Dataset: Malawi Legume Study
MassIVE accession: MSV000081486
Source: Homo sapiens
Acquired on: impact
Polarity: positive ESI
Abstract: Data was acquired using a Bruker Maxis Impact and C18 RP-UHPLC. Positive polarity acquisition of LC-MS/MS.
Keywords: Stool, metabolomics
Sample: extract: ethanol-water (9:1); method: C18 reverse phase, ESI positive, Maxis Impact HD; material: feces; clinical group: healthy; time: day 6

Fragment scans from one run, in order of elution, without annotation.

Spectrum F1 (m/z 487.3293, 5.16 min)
msms:
  487.324: 100
  411.207: 15
  429.211: 11
  388.434: 11
  135.076: 9
  117.085: 9
  377.219: 9
  222.061: 9
  191.049: 8
  376.158: 8
  411.178: 8
  449.252: 8
  140.070: 8
  476.251: 8
  414.237: 7
  243.183: 7
  459.249: 7
  307.115: 7
  432.240: 7
  416.141: 6
  263.125: 6
  423.013: 6

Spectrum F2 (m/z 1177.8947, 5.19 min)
msms:
  357.282: 100
  785.598: 26
  358.286: 24
  786.601: 13
  375.293: 9
  359.288: 4
  787.608: 3
  339.272: 3
  376.297: 2

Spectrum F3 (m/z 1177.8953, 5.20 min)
msms:
  357.282: 100
  358.284: 31
  785.599: 24
  786.598: 12
  375.293: 9
  195.141: 4
  243.215: 4
  275.204: 3
  787.600: 3
  215.178: 3
  235.171: 3
  376.301: 3
  247.173: 3
  359.287: 3
  785.511: 2
  181.126: 2
  415.287: 2
  189.164: 2
  203.183: 2

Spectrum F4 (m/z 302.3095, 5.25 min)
msms:
  302.308: 100
  88.078: 12
  108.083: 12
  135.117: 12
  300.778: 10
  102.092: 9
  268.121: 9
  253.925: 8
  141.047: 8
  193.052: 8
  194.901: 8
  183.142: 8
  217.091: 7
  165.012: 7
  120.042: 7
  168.031: 7
  158.978: 6
  285.306: 6
  263.089: 6

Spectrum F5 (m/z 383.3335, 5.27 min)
msms:
  383.335: 100
  365.323: 20
  203.184: 16
  95.087: 16
  145.102: 16
  137.134: 15
  194.067: 15
  149.135: 15
  171.120: 14
  327.272: 14
  381.132: 13
  307.161: 13
  127.111: 13
  284.996: 13
  215.180: 12
  243.215: 12
  244.216: 11
  178.165: 11
  292.942: 11
  353.258: 11
  273.233: 11
  252.854: 10

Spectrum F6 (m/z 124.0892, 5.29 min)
msms:
  124.089: 100
  107.064: 4

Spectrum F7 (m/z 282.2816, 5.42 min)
msms:
  282.283: 100
  235.030: 16
  197.047: 11
  252.278: 9
  197.010: 9
  218.056: 9
  240.908: 9
  216.977: 9
  247.216: 9
  154.943: 8
  105.046: 8
  148.906: 8
  237.133: 8
  260.975: 8
  145.008: 8
  221.036: 8
  85.026: 7
  95.084: 6
  265.212: 6
  257.185: 6

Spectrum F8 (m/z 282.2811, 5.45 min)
msms:
  282.283: 100
  95.085: 11
  83.087: 11
  94.072: 8
  265.258: 8
  252.272: 7
  253.009: 7
  95.016: 6
  220.966: 6
  133.072: 5
  81.071: 5
  134.946: 5
  255.052: 5
  124.112: 5
  220.179: 4
  245.158: 4
  189.142: 4
  229.123: 4
  272.016: 4
  258.946: 4
  82.943: 4
  274.990: 4

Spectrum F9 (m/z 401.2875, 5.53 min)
msms:
  401.292: 100
  399.309: 13
  133.066: 8
  158.988: 5
  118.085: 4
  160.990: 4
  342.037: 4
  266.024: 4
  384.177: 4
  100.993: 4
  336.671: 3
  399.137: 3
  121.065: 3
  156.077: 3
  353.210: 3
  211.204: 3
  269.228: 3
  308.794: 3
  136.120: 3
  264.938: 3
  132.011: 3
  233.921: 3

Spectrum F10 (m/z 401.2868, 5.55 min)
msms:
  401.287: 100
  133.061: 11
  399.315: 10
  345.157: 8
  399.249: 7
  368.228: 6
  192.896: 6
  97.092: 5
  370.048: 5
  211.219: 5
  367.413: 5
  399.151: 5
  292.234: 5
  382.155: 5
  123.046: 4
  210.933: 4
  227.188: 4
  258.125: 4
  295.123: 4
  302.152: 4
  377.192: 4
  325.848: 4

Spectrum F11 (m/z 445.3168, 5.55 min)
msms:
  445.314: 100
  237.153: 10
  330.127: 9
  443.371: 9
  162.110: 7
  314.041: 7
  371.057: 7
  400.247: 7
  221.995: 6
  296.159: 6
  136.074: 6
  433.946: 6
  122.065: 5
  196.100: 5
  313.036: 5
  425.128: 5
  294.124: 5
  397.102: 5
  417.030: 5
  122.019: 5
  162.017: 5
  191.088: 5

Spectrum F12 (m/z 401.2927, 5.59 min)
msms:
  401.288: 100
  105.035: 11
  364.291: 9
  110.071: 8
  321.213: 8
  247.932: 8
  378.008: 8
  221.937: 8
  274.256: 8
  399.306: 8
  145.053: 7
  362.116: 7
  151.073: 7
  212.099: 7
  345.218: 7
  205.952: 6
  213.915: 6
  133.015: 6
  277.175: 6
  271.118: 6
  349.231: 6
  357.232: 6

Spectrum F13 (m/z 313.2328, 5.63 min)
msms:
  149.058: 100
  105.035: 20
  123.119: 15
  125.093: 14
  298.132: 13
  135.082: 12
  150.055: 12
  296.291: 8
  302.120: 8
  269.074: 7
  304.892: 7

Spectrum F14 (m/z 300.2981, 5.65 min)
msms:
  282.281: 100
  283.287: 33
  264.269: 13
  284.300: 7
  252.274: 5
  211.219: 4
  265.275: 3
  259.077: 3
  129.090: 3
  191.182: 3
  96.082: 2
  174.119: 2
  183.102: 2
  97.102: 2
  121.092: 2
  170.193: 2
  212.213: 2
  244.055: 2
  263.173: 2
  281.769: 2

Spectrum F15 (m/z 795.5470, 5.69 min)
msms:
  795.553: 100
  271.160: 2
  793.597: 2
  169.024: 2
  258.010: 2
  389.047: 2
  519.141: 2
  133.085: 2
  225.015: 2
  285.250: 2
  116.081: 2
  213.071: 2
  756.039: 2
  260.003: 2
  273.145: 2
  554.477: 2
  576.448: 2
  550.955: 2
  791.598: 2
  228.929: 1
  376.942: 1
  512.715: 1

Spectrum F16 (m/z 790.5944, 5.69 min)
msms:
  790.602: 100
  233.174: 30
  117.096: 30
  184.074: 24
  773.559: 22
  175.134: 20
  224.023: 20
  605.088: 19
  136.011: 19
  412.859: 19
  586.828: 19
  211.154: 18
  679.003: 18
  487.057: 17
  498.971: 17
  137.967: 16
  197.040: 16
  168.038: 16
  198.102: 16
  285.216: 16
  320.960: 16
  292.221: 15

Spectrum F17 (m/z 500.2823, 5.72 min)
msms:
  500.279: 100
  457.234: 78
  458.243: 15
  195.007: 14
  459.247: 14
  337.276: 12
  215.160: 11
  480.693: 10
  155.847: 9
  120.965: 9
  164.007: 9
  95.083: 9
  141.126: 9
  324.686: 8
  481.311: 8
  124.999: 8
  138.981: 8
  155.012: 8
  377.273: 8
  440.239: 8
  486.084: 8
  149.109: 7

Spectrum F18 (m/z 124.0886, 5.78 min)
msms:
  124.088: 100
  84.055: 3
  83.059: 3

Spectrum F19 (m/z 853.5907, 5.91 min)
msms:
  853.596: 100
  104.105: 14
  691.352: 9
  264.013: 7
  189.077: 7
  256.726: 7
  710.189: 7
  850.908: 7
  811.503: 7
  379.254: 6
  542.338: 6
  339.676: 6
  601.126: 6
  677.932: 6
  799.024: 6
  852.020: 6
  483.972: 6
  166.046: 5
  731.404: 5
  799.748: 5
  214.922: 5
  379.065: 5

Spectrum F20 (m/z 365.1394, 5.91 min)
msms:
  365.141: 100
  109.100: 12
  290.145: 12
  118.088: 11
  363.112: 8
  273.234: 8
  102.090: 8
  221.091: 8
  308.170: 8
  303.140: 7
  80.946: 7
  251.062: 7
  173.079: 6
  306.249: 6
  116.002: 6
  340.952: 6
  135.003: 5

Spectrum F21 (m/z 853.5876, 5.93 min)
msms:
  853.595: 100
  104.112: 7
  115.079: 5
  626.169: 5
  537.261: 5
  644.814: 5
  236.037: 4
  542.321: 4
  597.173: 4
  850.647: 4
  796.549: 4
  382.222: 4
  534.161: 3
  595.237: 3
  801.855: 3
  236.920: 3
  255.979: 3
  795.288: 3
  467.187: 3
  782.579: 3
  348.885: 3
  487.274: 3

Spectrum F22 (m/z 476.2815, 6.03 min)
msms:
  476.281: 100
  433.236: 59
  337.277: 51
  313.275: 22
  434.242: 21
  415.227: 14
  306.284: 12
  339.298: 11
  474.356: 10
  155.016: 9
  416.216: 8
  338.271: 8
  433.182: 6
  460.281: 6
  314.276: 6
  239.244: 5
  462.306: 5
  257.245: 5
  182.074: 5
  120.964: 5
  163.065: 5
  166.102: 5

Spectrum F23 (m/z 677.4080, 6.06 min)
msms:
  677.416: 100
  631.404: 18
  285.260: 15
  365.142: 15
  538.517: 14
  184.986: 12
  640.070: 11
  623.068: 11
  656.983: 11
  113.107: 10
  371.180: 10
  435.204: 10
  631.375: 10
  337.090: 10
  674.515: 10
  144.111: 9
  166.091: 9
  342.174: 9
  365.105: 9
  536.510: 9
  615.356: 9
  400.150: 8

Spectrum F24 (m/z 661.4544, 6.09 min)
msms:
  661.453: 100
  518.325: 19
  167.119: 12
  286.929: 12
  584.260: 11
  104.106: 11
  647.111: 11
  658.476: 11
  180.087: 10
  395.269: 10
  459.238: 10
  383.163: 9
  601.145: 8
  241.184: 8
  319.112: 8
  546.685: 8
  558.275: 8
  210.964: 7
  204.993: 7
  227.126: 7
  297.018: 7
  601.326: 7

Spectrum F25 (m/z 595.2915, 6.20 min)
msms:
  595.287: 100
  301.155: 28
  303.172: 22
  550.262: 20
  416.228: 18
  313.274: 14
  198.966: 12
  344.157: 10
  203.057: 9
  353.399: 9
  593.377: 9
  95.089: 9
  310.305: 9
  337.275: 8
  137.127: 8
  593.301: 8
  186.831: 7
  434.241: 7
  302.170: 7
  376.316: 7
  415.178: 7
  592.344: 7

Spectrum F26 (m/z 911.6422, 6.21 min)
msms:
  104.106: 100
  518.327: 83
  480.322: 75
  690.218: 67
  352.187: 60
  866.700: 60
  595.297: 53
  345.207: 50
  500.229: 50
  783.828: 48
  560.094: 47
  863.003: 47
  104.046: 45
  105.110: 45
  459.239: 45
  465.825: 43
  755.118: 43
  245.107: 42
  519.324: 40
  609.232: 40
  626.865: 40
  183.123: 38

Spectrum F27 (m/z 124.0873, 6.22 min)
msms:
  124.086: 100
  123.091: 12
  124.036: 9
  124.111: 6
  123.121: 3

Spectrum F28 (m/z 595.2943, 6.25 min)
msms:
  595.288: 100
  283.017: 15
  313.274: 12
  415.227: 11
  304.167: 11
  433.236: 10
  579.294: 10
  577.268: 8
  185.068: 7
  314.135: 7
  592.322: 7
  592.358: 7
  570.838: 6
  358.039: 6
  573.291: 6
  284.039: 6
  337.284: 6
  513.612: 5
  314.278: 5
  339.286: 5
  583.783: 5
  592.423: 5

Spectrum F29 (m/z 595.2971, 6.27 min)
msms:
  595.293: 100
  313.276: 26
  337.275: 20
  283.022: 19
  367.311: 11
  478.333: 10
  304.174: 9
  337.104: 9
  227.125: 8
  415.232: 8
  593.321: 8
  121.025: 8
  265.015: 8
  446.284: 8
  142.947: 8
  476.209: 8
  102.070: 7
  133.088: 7
  195.002: 7
  592.334: 7
  254.998: 7
  203.058: 7

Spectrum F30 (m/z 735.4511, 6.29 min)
msms:
  735.455: 100
  689.436: 39
  411.005: 11
  690.450: 10
  174.026: 10
  732.551: 10
  184.075: 9
  168.072: 9
  445.029: 9
  573.386: 9
  388.980: 8
  194.953: 8
  733.041: 8
  273.750: 8
  585.283: 8
  585.396: 7
  494.263: 7
  733.107: 7
  237.052: 7
  497.353: 7
  521.320: 7
  649.296: 7

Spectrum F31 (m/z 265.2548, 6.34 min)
msms:
  265.255: 100
  247.242: 46
  135.117: 18
  81.070: 14
  95.085: 11
  83.088: 10
  121.102: 10
  151.148: 10
  109.104: 10
  248.243: 8
  123.118: 8
  149.134: 7
  137.136: 7
  181.162: 6
  191.180: 6
  97.100: 5
  163.143: 5
  155.145: 5
  153.132: 5
  241.114: 5
  125.096: 4
  93.072: 4

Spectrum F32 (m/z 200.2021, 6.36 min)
msms:
  200.203: 100
  84.080: 11
  163.148: 11
  111.086: 8
  100.114: 6
  155.055: 6
  126.092: 6
  162.931: 5
  181.055: 5
  130.095: 4
  149.013: 4

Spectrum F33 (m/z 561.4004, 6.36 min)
msms:
  561.403: 100
  373.234: 8
  245.113: 8
  447.207: 8
  500.316: 7
  337.108: 7
  518.255: 7
  89.059: 7
  506.046: 7
  521.241: 6
  362.237: 6
  545.321: 6
  555.433: 6
  104.106: 6
  135.121: 6
  170.091: 6
  274.017: 6
  286.180: 6
  161.002: 5
  168.041: 5
  375.246: 5
  459.216: 5

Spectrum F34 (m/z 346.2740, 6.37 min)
msms:
  346.271: 100
  293.213: 11
  123.081: 10
  168.117: 8
  201.149: 8
  326.269: 8
  139.071: 7
  79.054: 6
  102.972: 6
  154.941: 6
  261.222: 6
  179.149: 6
  302.118: 6
  185.947: 5
  154.961: 5
  158.110: 5
  89.058: 5
  231.061: 5
  321.934: 5
  318.169: 4
  285.086: 4
  335.003: 4

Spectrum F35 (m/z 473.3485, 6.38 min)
msms:
  473.349: 100
  470.322: 9
  345.234: 8
  325.183: 8
  146.113: 7
  407.211: 7
  299.253: 7
  413.727: 6
  95.089: 6
  414.307: 6
  439.246: 6
  159.005: 5
  263.035: 5
  220.113: 5
  224.161: 5
  236.936: 5
  339.139: 5
  222.897: 5
  184.000: 4
  334.114: 4
  388.919: 4
  453.211: 4

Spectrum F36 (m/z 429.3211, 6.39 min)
msms:
  429.322: 100
  427.372: 12
  193.173: 9
  293.220: 6
  339.223: 6
  236.002: 6
  155.078: 6
  191.105: 6
  149.095: 5
  183.053: 5
  244.084: 5
  380.709: 5
  401.287: 5
  282.942: 5
  123.926: 4
  203.037: 4
  309.959: 4
  345.234: 4
  413.292: 4
  327.276: 4
  341.265: 4
  390.197: 4

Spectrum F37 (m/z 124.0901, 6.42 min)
msms:
  124.087: 100
  83.055: 4

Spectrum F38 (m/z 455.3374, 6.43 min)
msms:
  455.339: 100
  313.273: 58
  314.277: 24
  453.803: 10
  115.032: 8
  315.286: 7
  160.005: 7
  313.311: 7
  285.248: 7
  282.278: 6
  218.049: 6
  177.114: 6
  352.804: 6
  155.180: 5
  235.108: 5
  436.296: 5
  413.198: 5
  326.046: 5
  179.045: 5
  453.286: 5
  390.890: 4
  179.021: 4

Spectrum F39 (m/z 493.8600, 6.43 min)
msms:
  184.074: 100
  104.107: 40
  166.065: 9
  86.093: 9
  313.279: 9
  478.336: 8
  124.999: 7
  117.092: 7
  105.113: 6
  258.108: 6
  314.287: 6
  332.750: 5
  119.081: 5
  185.081: 4
  175.134: 4
  184.018: 4
  296.158: 4
  215.141: 4
  98.984: 3
  476.773: 3
  257.244: 3
  283.182: 3

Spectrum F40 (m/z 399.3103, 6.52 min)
msms:
  399.311: 100
  397.299: 15
  159.122: 10
  299.169: 10
  390.806: 9
  122.020: 7
  211.043: 7
  226.956: 6
  132.098: 6
  196.961: 6
  389.119: 6
  133.106: 6
  81.053: 6
  85.026: 5
  243.059: 5
  386.180: 5
  257.136: 5
  355.229: 5
  150.065: 5
  285.066: 5
  194.936: 4
  379.209: 4

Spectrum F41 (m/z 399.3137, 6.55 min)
msms:
  399.311: 100
  85.027: 11
  341.267: 7
  296.153: 5
  221.232: 4
  260.924: 4
  262.185: 4
  387.009: 4
  337.939: 4
  282.245: 3
  80.947: 3
  88.036: 3
  234.060: 3
  249.928: 3
  145.098: 3
  239.234: 3
  317.300: 3
  325.087: 3
  359.042: 3
  136.010: 3
  327.162: 3
  337.096: 3

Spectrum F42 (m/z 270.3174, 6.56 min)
msms:
  270.319: 100
  76.041: 8
  97.065: 7
  126.035: 7
  118.066: 7
  221.018: 7
  255.149: 6
  211.040: 6
  254.250: 6
  135.005: 6
  140.054: 6
  142.948: 5
  158.103: 5
  161.094: 5
  173.149: 5
  251.083: 5
  218.953: 5
  225.113: 5
  258.033: 5
  230.118: 4
  244.130: 4
  230.140: 4

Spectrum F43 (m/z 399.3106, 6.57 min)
msms:
  399.310: 100
  85.027: 18
  86.096: 5
  95.083: 5
  397.225: 4
  381.322: 4
  313.946: 4
  389.291: 4
  77.009: 3
  349.315: 3
  380.329: 3
  213.112: 3
  207.128: 3
  148.007: 3
  295.189: 2
  315.167: 2
  144.099: 2
  205.038: 2
  337.019: 2
  257.249: 2
  296.290: 2
  203.059: 2

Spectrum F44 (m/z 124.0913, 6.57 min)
msms:
  83.058: 100
  113.963: 72
  107.060: 54
  109.937: 49

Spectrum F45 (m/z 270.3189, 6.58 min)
msms:
  270.318: 100
  230.142: 12
  231.132: 8
  85.101: 7
  168.039: 6
  123.085: 5
  174.990: 5
  180.148: 5
  211.965: 5
  234.228: 5

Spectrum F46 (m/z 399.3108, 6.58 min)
msms:
  399.314: 100
  85.026: 16
  242.125: 4
  219.212: 3
  230.931: 3
  341.286: 3
  185.084: 3
  259.037: 3
  380.129: 3
  133.061: 3
  182.957: 3
  204.974: 2
  311.092: 2
  103.041: 2
  122.031: 2
  124.043: 2
  154.057: 2
  285.864: 2
  343.189: 2
  338.103: 2
  339.179: 2
  304.149: 2

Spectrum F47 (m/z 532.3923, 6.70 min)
msms:
  532.392: 100
  104.117: 14
  460.817: 13
  195.001: 13
  337.209: 13
  414.177: 11
  251.155: 10
  235.080: 10
  378.199: 9
  299.072: 9
  355.219: 9
  240.888: 9
  514.347: 9
  487.375: 8
  151.147: 7
  429.209: 7
  209.112: 7
  258.139: 7
  273.025: 7
  431.859: 7
  488.087: 7
  430.495: 6

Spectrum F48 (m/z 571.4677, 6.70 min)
msms:
  313.275: 100
  371.229: 50
  314.276: 30
  133.089: 23
  177.113: 13
  313.315: 12
  509.273: 12
  553.434: 11
  86.100: 11
  525.028: 10
  336.807: 9
  335.082: 9
  180.112: 9
  140.067: 8
  241.011: 8
  298.027: 8
  273.059: 8
  307.922: 8
  314.157: 8
  371.973: 8
  466.244: 8
  556.315: 8

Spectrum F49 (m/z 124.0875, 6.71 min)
msms:
  124.087: 100
  123.093: 12
  124.038: 2

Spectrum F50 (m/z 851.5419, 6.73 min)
msms:
  851.538: 100
  87.050: 12
  847.597: 11
  286.994: 10
  377.273: 9
  368.127: 8
  805.520: 7
  605.536: 7
  439.037: 7
  440.385: 5
  698.514: 5
  254.246: 5
  91.073: 5
  283.016: 5
  553.263: 5
  847.952: 5
  88.046: 5
  431.278: 5
  496.184: 5
  545.158: 5
  343.173: 4
  447.079: 4

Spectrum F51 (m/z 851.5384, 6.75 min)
msms:
  851.538: 100
  377.268: 37
  805.543: 13
  87.045: 10
  847.585: 9
  848.572: 9
  497.206: 8
  806.525: 6
  203.129: 5
  363.304: 5
  529.294: 5
  338.205: 5
  374.756: 5
  806.563: 5
  409.152: 5
  226.157: 5
  459.231: 5
  578.550: 5
  787.437: 5
  497.289: 4
  507.465: 4
  299.263: 4

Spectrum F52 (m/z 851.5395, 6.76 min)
msms:
  851.538: 100
  377.271: 21
  806.535: 13
  805.552: 13
  806.579: 9
  520.255: 8
  832.395: 8
  804.550: 8
  831.708: 7
  498.268: 7
  293.928: 7
  303.115: 7
  848.560: 7
  337.216: 6
  609.405: 6
  703.398: 6
  302.210: 6
  498.197: 6
  519.326: 6
  630.636: 6
  303.027: 6
  311.192: 6

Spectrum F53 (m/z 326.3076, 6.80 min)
msms:
  326.310: 100
  309.277: 19
  188.945: 12
  308.281: 12
  324.152: 9
  265.248: 8
  310.167: 8
  308.118: 8
  95.016: 8
  186.225: 7
  197.036: 7
  320.166: 7
  97.102: 6
  78.001: 6
  140.989: 5
  284.316: 5
  292.198: 5
  258.928: 5
  324.291: 5

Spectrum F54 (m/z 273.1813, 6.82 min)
msms:
  273.180: 100
  142.949: 8
  230.143: 8
  248.223: 8
  271.126: 7
  271.321: 7
  217.075: 6
  255.147: 6
  209.124: 5
  247.119: 5
  85.029: 5
  188.100: 5
  212.203: 5
  254.246: 5
  230.218: 5
  113.040: 4
  221.123: 4

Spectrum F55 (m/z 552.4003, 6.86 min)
msms:
  215.147: 100
  175.133: 73
  117.088: 68
  184.074: 49
  128.955: 37
  101.068: 31
  313.282: 31
  504.327: 31
  211.155: 27
  179.029: 26
  478.022: 26
  98.977: 25
  165.047: 24
  313.191: 23
  453.701: 23
  550.402: 23
  220.938: 22
  227.093: 22
  245.160: 22
  535.341: 22
  350.923: 21
  457.175: 21

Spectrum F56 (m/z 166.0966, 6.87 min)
msms:
  166.097: 100
  124.086: 92
  125.070: 20
  150.064: 13
  107.068: 8
  120.079: 8
  82.064: 7
  143.993: 7
  151.011: 5
  125.987: 5

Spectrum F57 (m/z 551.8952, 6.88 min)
msms:
  117.091: 100
  186.130: 58
  215.148: 58
  157.106: 54
  198.974: 48
  208.892: 48
  320.994: 48
  385.890: 48
  291.216: 44
  461.211: 42
  524.873: 42
  405.230: 40
  535.477: 38
  465.037: 37
  548.385: 36
  81.032: 35
  208.008: 35
  97.097: 33
  233.029: 33
  237.074: 33
  380.996: 33
  184.071: 32

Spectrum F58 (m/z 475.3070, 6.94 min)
msms:
  177.056: 100
  419.241: 14
  363.176: 14
  307.111: 13
  251.047: 11
  145.029: 10
  475.306: 9
  178.058: 9
  117.036: 9
  415.259: 6
  433.238: 5
  420.247: 5
  433.327: 4
  149.064: 4
  224.046: 4
  162.076: 4
  200.950: 4
  147.116: 4
  336.223: 4
  441.276: 4
  187.185: 4
  249.152: 3

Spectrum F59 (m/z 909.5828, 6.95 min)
msms:
  909.577: 100
  905.623: 18
  863.577: 14
  864.572: 11
  906.605: 9
  818.911: 7
  817.485: 6
  224.070: 6
  815.650: 6
  835.619: 5
  140.066: 5
  249.921: 5
  161.041: 5
  361.908: 5
  421.911: 5
  776.394: 5
  252.951: 5
  529.336: 5
  573.349: 4
  891.896: 4
  908.039: 4
  87.046: 4

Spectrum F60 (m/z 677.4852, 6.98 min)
msms:
  677.490: 100
  184.078: 18
  536.540: 13
  538.535: 11
  379.351: 9
  148.009: 9
  537.530: 9
  324.108: 8
  365.716: 8
  301.152: 7
  351.183: 7
  365.154: 7
  465.194: 7
  674.565: 7
  675.542: 7
  673.521: 7
  675.376: 6
  265.145: 6
  303.158: 6
  313.297: 6
  377.859: 6
  617.984: 6

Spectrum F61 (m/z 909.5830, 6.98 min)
msms:
  909.589: 100
  863.583: 13
  863.557: 12
  87.043: 11
  905.635: 9
  237.962: 7
  519.337: 7
  750.494: 7
  842.536: 7
  219.963: 6
  338.796: 6
  863.053: 6
  519.169: 6
  906.684: 6
  609.199: 6
  638.448: 5
  906.637: 5
  276.034: 5
  317.063: 5
  309.033: 5
  415.840: 5
  157.099: 5

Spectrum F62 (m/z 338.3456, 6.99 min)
msms:
  338.342: 100
  321.318: 29
  177.162: 18
  282.284: 17
  83.023: 16
  111.116: 15
  187.009: 15
  97.092: 14
  221.226: 12
  306.123: 12
  291.209: 12
  80.929: 11
  184.156: 11
  167.179: 11
  172.978: 11
  174.049: 11
  329.206: 10
  124.119: 9
  224.103: 9
  184.941: 9
  188.972: 9
  321.256: 8

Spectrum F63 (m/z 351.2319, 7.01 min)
msms:
  351.233: 100
  90.059: 12
  349.275: 10
  129.077: 9
  103.007: 8
  225.118: 8
  233.102: 8
  335.264: 8
  349.201: 8
  293.165: 7
  295.160: 7
  333.273: 7
  315.176: 6
  123.081: 6
  349.230: 6
  230.121: 6
  292.181: 6
  191.116: 5
